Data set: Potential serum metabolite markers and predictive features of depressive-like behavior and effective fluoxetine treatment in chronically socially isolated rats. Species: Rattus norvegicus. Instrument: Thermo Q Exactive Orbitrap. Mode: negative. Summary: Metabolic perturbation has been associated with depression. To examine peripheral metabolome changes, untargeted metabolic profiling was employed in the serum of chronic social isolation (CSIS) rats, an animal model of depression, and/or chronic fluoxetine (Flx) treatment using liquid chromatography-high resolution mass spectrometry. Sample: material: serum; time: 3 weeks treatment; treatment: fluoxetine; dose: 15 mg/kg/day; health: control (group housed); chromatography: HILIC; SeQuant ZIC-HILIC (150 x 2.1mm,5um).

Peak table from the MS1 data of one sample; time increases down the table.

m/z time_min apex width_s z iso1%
157.0128 17.28 2.6e5 182 - -
199.0707 17.28 1.1e5 13 - -
318.0159 17.28 8.7e4 13 - -
102.9579 17.28 8.4e4 86 - -
363.0973 17.28 7.9e4 13 - -
187.0428 17.28 6.4e4 30 - -
221.0127 17.28 6.4e4 36 - -
96.9704 17.28 5.8e4 467 - -
173.1304 17.28 5.0e4 13 - -
266.9840 17.28 4.9e4 13 - -
216.0605 17.28 4.0e4 13 - -
185.0130 17.28 3.8e4 37 - -
243.0963 17.28 2.7e4 13 - -
251.0773 17.28 2.5e4 59 - -
345.0002 17.28 2.2e4 13 - -
431.0845 17.28 2.2e4 13 - -
306.9992 17.28 1.6e4 90 - -
186.0464 17.28 1.5e4 33 - -
189.0419 17.28 1.3e4 17 - -
115.0221 17.28 1.3e4 175 - -
196.9212 17.28 1.3e4 46 - -
127.0047 17.28 1.2e4 46 - -
128.0729 17.28 1.2e4 46 - -
154.9972 17.28 1.1e4 50 - -
224.0229 17.28 1.0e4 23 - -
165.0202 17.28 9.6e3 53 - -
144.9245 17.28 9.3e3 116 - -
258.9520 17.28 8.8e3 13 - -
132.0760 17.28 8.6e3 126 - -
224.9998 17.34 4.4e4 182 - -
270.0911 17.34 1.5e4 73 - -
86.0253 17.34 1.1e4 281 - -
199.0231 17.34 9.8e3 27 - -
94.9816 17.34 8.6e3 20 - -
108.0468 17.34 8.6e3 66 - -
207.9318 17.34 8.1e3 37 - -
201.0388 17.40 1.5e5 159 - -
89.0476 17.40 6.1e4 23 - -
204.0486 17.40 1.4e4 33 - -
379.0504 17.40 1.1e4 13 - -
141.0569 17.40 8.1e3 83 - -
61.9883 17.45 4.7e5 13 - -
146.9842 17.45 5.6e4 179 - -
89.0159 17.45 4.4e4 63 - -
116.9085 17.51 2.3e5 103 - -
120.9025 17.51 7.3e4 77 - -
211.0844 17.51 3.4e4 13 - -
215.0335 17.56 4.5e4 77 - -
243.9681 17.56 4.4e4 166 - -
112.9837 17.56 1.9e4 47 - -
342.9570 17.56 1.3e4 43 - -
282.1205 17.56 1.3e4 13 - -
202.0421 17.56 1.2e4 50 - -
89.0025 17.67 5.4e4 53 - -
161.0942 17.73 2.6e5 13 - -
174.0028 17.73 2.5e5 415 1 4
71.0139 17.73 7.6e4 30 - -
89.0472 17.73 5.8e4 27 - -
89.0343 17.73 3.3e4 67 - -
269.0253 17.73 8.5e3 37 - -
239.1017 17.73 7.8e3 23 - -
89.0160 17.79 3.9e4 63 - -
148.9810 17.79 1.9e4 53 - -
112.9907 17.79 1.6e4 50 - -
103.9532 17.79 9.4e3 37 - -
126.0209 17.90 5.9e4 17 - -
140.0113 17.90 7.9e3 86 - -
197.9638 17.95 5.3e4 515 - -
293.1354 17.95 5.2e4 20 - -
252.1025 17.95 3.4e4 13 - -
217.0302 17.95 1.4e4 43 - -
116.9299 18.01 1.9e5 132 - -
127.0162 18.01 6.7e4 846 - -
89.0475 18.01 6.4e4 46 - -
121.0057 18.01 8.7e3 47 - -
91.0293 18.06 2.1e5 83 - -
242.0522 18.06 4.0e4 50 - -
293.0488 18.06 2.0e4 73 - -
308.9965 18.06 1.1e4 33 - -
192.9334 18.06 1.1e4 488 - -
340.9602 18.06 9.8e3 73 - -
180.9245 18.06 8.3e3 129 - -
153.0316 18.06 8.0e3 155 - -
86.0002 18.12 1.5e5 53 - -
187.1096 18.12 1.0e5 13 - -
375.1384 18.12 9.2e4 16 1 17
230.1260 18.12 3.5e4 13 - -
315.1653 18.12 2.8e4 13 - -
443.1258 18.12 2.6e4 13 - -
407.0757 18.12 2.6e4 13 - -
365.1095 18.12 2.3e4 13 - -
419.1648 18.12 1.6e4 13 - -
112.0054 18.12 1.5e4 122 - -
186.0237 18.12 7.9e3 26 - -
77.0157 18.17 1.4e4 40 - -
159.1036 18.17 1.2e4 159 - -
61.9883 18.23 5.3e5 73 - -
326.9032 18.28 1.6e4 132 - -
292.9866 18.28 1.5e4 179 - -
86.0002 18.34 1.4e5 36 - -
112.9911 18.34 1.7e4 73 - -
89.0345 18.39 4.5e4 46 - -
274.1521 18.39 1.2e4 30 - -
89.0416 18.39 1.2e4 69 - -
360.9740 18.39 1.1e4 119 - -
378.2412 18.39 8.2e3 129 - -
324.9238 18.45 2.1e4 106 - -
88.9888 18.45 9.5e3 185 - -
118.9054 18.50 2.1e5 30 - -
202.1204 18.50 1.7e4 16 - -
101.0254 18.56 2.0e5 30 - -
120.9025 18.56 7.6e4 26 - -
260.1363 18.61 1.4e4 13 - -
77.0157 18.61 1.4e4 50 - -
207.9318 18.67 1.4e4 30 - -
352.8535 18.67 1.3e4 20 - -
191.0206 18.67 8.0e3 116 - -
273.1569 18.72 2.0e4 13 - -
158.0162 18.72 1.4e4 23 - -
127.0045 18.72 8.0e3 20 - -
112.9837 18.78 1.5e4 46 - -
114.9354 18.78 1.3e4 209 - -
89.0475 18.84 5.6e4 26 - -
75.0090 18.89 3.8e5 30 - -
129.0206 18.89 2.4e4 60 - -
269.0254 18.89 1.1e4 102 - -
232.1307 18.89 8.9e3 17 - -
214.8805 18.89 8.4e3 46 - -
247.8717 18.89 8.3e3 56 - -
300.9627 18.89 8.2e3 116 - -
101.0254 18.94 2.0e5 33 - -
89.0028 18.94 5.9e4 99 - -
188.9339 18.94 5.8e4 525 - -
103.9212 19.00 8.1e3 79 - -
71.0139 19.06 7.0e4 46 - -
89.0344 19.06 3.8e4 60 - -
89.0373 19.06 1.2e4 50 - -
100.9545 19.06 8.5e3 152 - -
116.9085 19.11 2.5e5 37 - -
91.0295 19.11 1.9e5 17 - -
89.0156 19.11 3.5e4 23 - -
238.9319 19.11 1.2e4 162 - -
452.9224 19.11 1.2e4 66 - -
78.9192 19.11 9.0e3 109 - -
126.9372 19.17 6.2e5 159 - -
129.0570 19.17 3.2e5 46 - -
89.0224 19.17 2.2e5 30 1 8
145.0518 19.17 4.9e4 53 - -
170.9452 19.17 1.9e4 76 - -
273.1568 19.17 1.9e4 13 - -
238.9499 19.17 1.6e4 86 - -
232.9756 19.17 1.6e4 79 - -
129.9375 19.17 1.3e4 242 - -
180.0604 19.17 1.0e4 99 - -
262.9107 19.17 8.1e3 79 - -
129.0319 19.22 1.3e4 195 - -
99.9267 19.22 1.1e4 172 - -
88.0412 19.33 8.5e3 119 - -
337.0127 19.33 8.0e3 149 - -
118.9054 19.39 2.9e5 50 - -
101.0254 19.39 2.1e5 36 - -
91.0292 19.39 2.0e5 23 - -
230.1259 19.39 1.0e4 13 - -
247.8716 19.39 7.7e3 46 - -
132.8691 19.44 6.1e5 305 - -
116.9085 19.44 2.8e5 59 - -
136.8643 19.44 1.8e5 536 - -
155.8753 19.44 1.4e5 169 - -
86.0002 19.44 1.3e5 20 - -
89.0156 19.44 4.4e4 23 - -
89.0466 19.44 3.9e4 16 - -
68.9958 19.44 2.3e4 584 - -
112.9829 19.44 2.0e4 242 - -
112.9838 19.44 1.8e4 40 - -
77.0157 19.44 1.6e4 33 - -
122.8996 19.44 1.3e4 102 - -
164.8919 19.44 1.3e4 76 - -
80.9172 19.44 1.1e4 325 - -
197.0228 19.44 1.1e4 86 - -
103.9530 19.44 1.0e4 99 - -
368.9499 19.44 9.7e3 112 - -
75.0089 19.50 4.0e5 26 - -
121.0308 19.50 1.3e5 106 - -
94.0053 19.50 9.9e3 46 - -
302.9419 19.50 9.9e3 152 - -
61.9882 19.55 4.6e5 23 - -
89.0474 19.55 5.8e4 46 - -
177.0129 19.55 1.2e4 33 - -
202.1204 19.55 9.1e3 13 - -
194.1040 19.55 9.0e3 189 - -
394.8904 19.55 8.6e3 149 - -
338.1975 19.55 8.4e3 53 - -
129.0570 19.61 3.4e5 79 - -
72.9932 19.61 4.5e4 92 - -
203.9372 19.61 2.4e4 690 - -
94.9815 19.61 7.9e3 53 - -
160.8430 19.66 3.3e5 93 - -
91.0293 19.66 2.0e5 76 - -
120.9025 19.66 8.9e4 182 - -
71.0139 19.66 6.6e4 86 - -
